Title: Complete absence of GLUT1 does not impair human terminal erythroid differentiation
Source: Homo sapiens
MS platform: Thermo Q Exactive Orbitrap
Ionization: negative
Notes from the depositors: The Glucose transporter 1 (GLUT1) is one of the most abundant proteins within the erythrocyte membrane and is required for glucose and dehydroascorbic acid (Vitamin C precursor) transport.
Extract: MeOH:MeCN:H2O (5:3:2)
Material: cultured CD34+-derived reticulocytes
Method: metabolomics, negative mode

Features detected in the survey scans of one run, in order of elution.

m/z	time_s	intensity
583.378	215	1.1e4
227.014	215	8.4e3
164.034	216	7.8e3
136.862	216	4.4e4
342.177	216	3.8e4
393.296	216	1.5e4
136.963	216	8.8e3
257.939	216	1.8e4
170.045	216	7.8e3
797.556	216	5.6e3
160.937	217	1.1e4
202.970	217	8.2e3
593.445	217	2.2e4
125.899	218	3.7e4
335.296	218	1.4e4
392.319	218	1.2e4
378.293	218	8.0e3
961.605	218	1.7e4
516.216	218	1.9e4
600.513	218	1.3e4
118.898	218	1.1e4
160.942	218	9.2e3
273.075	218	7.4e3
515.214	219	3.4e4
169.015	219	1.7e4
257.103	219	1.1e4
409.311	219	6.1e4
653.459	219	5.9e4
425.185	219	5.6e4
681.550	219	4.7e4
913.583	219	3.2e4
551.191	219	2.7e4
311.117	219	2.0e4
369.301	219	1.7e4
656.459	219	1.4e4
731.436	219	1.3e4
227.165	219	1.1e4
445.239	220	6.4e4
419.151	220	6.2e4
237.098	220	5.7e4
569.328	220	4.1e4
171.047	220	3.9e4
114.948	220	3.7e4
719.149	220	3.2e4
513.357	220	2.9e4
475.391	220	2.6e4
734.534	220	2.6e4
397.254	220	2.6e4
821.647	220	2.5e4
161.099	220	2.3e4
571.326	220	1.9e4
253.093	220	1.9e4
408.268	220	1.6e4
425.364	220	1.4e4
122.031	220	1.2e4
315.145	220	1.1e4
241.073	220	6.7e4
129.054	220	6.6e4
115.039	220	6.1e4
100.966	220	3.6e4
125.898	220	3.5e4
168.998	220	2.8e4
185.154	220	2.3e4
175.079	220	2.2e4
100.924	220	1.9e4
535.350	220	1.9e4
367.358	220	1.7e4
167.019	220	1.6e4
243.160	220	1.5e4
228.205	220	1.5e4
111.007	220	1.3e4
173.117	220	1.2e4
143.034	220	1.1e4
329.288	221	6.9e4
118.931	221	6.3e4
240.077	221	3.1e4
299.099	221	3.0e4
755.527	221	2.6e4
199.133	221	1.9e4
112.998	221	1.6e4
363.185	221	1.4e4
99.044	221	1.2e4
366.221	221	5.5e4
485.271	221	4.8e4
221.066	221	2.7e4
269.212	221	2.5e4
169.086	221	2.3e4
127.039	221	2.1e4
233.154	221	2.1e4
344.174	221	1.4e4
611.329	221	1.2e4
191.074	221	1.2e4
787.509	221	6.9e4
818.532	221	5.4e4
655.457	221	3.1e4
789.524	221	2.3e4
110.898	221	2.3e4
570.331	221	2.1e4
613.559	221	1.6e4
371.138	221	1.5e4
84.027	221	1.5e4
467.286	222	6.5e4
407.265	222	6.2e4
534.354	222	6.0e4
709.462	222	3.3e4
547.422	222	2.8e4
842.545	222	2.8e4
403.288	222	1.9e4
315.075	222	1.3e4
255.196	222	1.2e4
792.529	222	5.0e4
285.083	222	4.0e4
722.472	222	3.4e4
240.081	222	2.0e4
773.532	222	1.9e4
597.368	222	1.6e4
453.271	222	6.6e4
788.518	222	5.6e4
843.550	222	5.1e4
444.245	222	4.4e4
705.479	222	3.9e4
108.900	222	3.4e4
643.576	222	2.9e4
736.492	222	2.9e4
724.526	222	2.9e4
157.049	222	2.8e4
735.520	222	2.4e4
248.080	222	2.1e4
718.486	222	1.9e4
487.268	222	1.8e4
159.101	222	1.5e4
794.569	223	6.9e4
714.508	223	6.4e4
866.591	223	5.7e4
868.607	223	5.6e4
562.351	223	5.2e4
245.103	223	4.7e4
288.072	223	4.6e4
785.670	223	4.4e4
200.985	223	3.8e4
695.466	223	3.8e4
726.544	223	3.6e4
403.325	223	3.5e4
461.116	223	3.5e4
411.170	223	3.3e4
819.549	223	3.2e4
762.509	223	3.0e4
736.528	223	2.9e4
71.012	223	2.7e4
692.973	223	2.6e4
746.514	223	2.5e4
680.575	223	2.5e4
273.134	223	2.5e4
850.468	223	2.4e4
830.497	223	2.4e4
217.853	223	2.3e4
191.107	223	2.3e4
158.081	223	2.2e4
898.490	223	2.1e4
297.243	223	2.1e4
764.556	223	2.0e4
257.139	223	2.0e4
708.481	223	1.9e4
213.076	223	1.9e4
150.988	223	1.8e4
255.088	223	1.8e4
173.063	223	1.8e4
866.464	223	1.8e4
97.064	223	1.8e4
694.467	223	1.7e4
227.128	223	1.6e4
241.108	223	1.4e4
788.547	223	5.0e4
114.018	223	4.6e4
844.559	223	4.5e4
852.577	223	4.5e4
772.529	223	3.9e4
832.607	223	3.8e4
846.622	223	3.5e4
614.358	223	2.8e4
700.528	223	2.6e4
311.295	223	2.5e4
219.087	223	2.2e4
468.136	223	2.1e4
796.512	223	2.1e4
733.550	223	2.1e4
113.059	223	2.0e4
782.497	223	2.0e4
177.058	223	1.8e4
227.092	223	1.6e4
850.560	223	1.6e4
144.044	223	1.5e4
215.092	224	6.5e4
138.889	224	6.3e4
142.924	224	4.3e4
161.934	224	4.2e4
910.454	224	3.3e4
202.046	224	2.9e4
231.123	224	2.5e4
243.123	224	2.4e4
